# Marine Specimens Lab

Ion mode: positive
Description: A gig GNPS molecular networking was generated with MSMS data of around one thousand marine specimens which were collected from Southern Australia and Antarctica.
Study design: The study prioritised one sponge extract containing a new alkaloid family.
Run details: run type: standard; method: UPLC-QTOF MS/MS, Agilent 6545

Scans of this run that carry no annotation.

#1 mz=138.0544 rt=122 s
121.5530 4
138.0556 100

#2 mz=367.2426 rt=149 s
107.0286 41
111.0070 51
117.0138 42
121.0649 46
133.0821 34
147.0605 43
153.0461 43
163.0563 44
164.0587 40
179.0665 35
179.0888 29
183.0602 42
185.0608 52
193.1048 38
203.0913 100
208.1225 33
219.1239 27
221.1040 78
223.1317 36
225.1151 27
237.1385 29
315.2144 35

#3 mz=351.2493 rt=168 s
136.0115 63
152.0178 4
153.0749 100
155.0765 87
165.0905 46
193.0772 18
237.1289 37
264.1609 48
311.1379 31

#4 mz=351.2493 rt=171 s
107.0457 100
110.9949 45
174.0753 77
226.0574 15
233.1084 11
241.0870 86
241.1165 5
262.9587 9

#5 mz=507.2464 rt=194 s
126.0528 41
150.0840 4
217.1087 100
224.0472 75
252.9977 35
311.0578 18
334.2269 33
341.2288 29
504.2865 8

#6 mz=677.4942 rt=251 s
110.0334 2
157.0981 3
521.3753 4
544.4036 3
561.4117 54
561.5289 2
562.4160 26
563.4101 9
564.4174 3
585.3883 3
617.4804 2
634.4741 2
677.4938 100
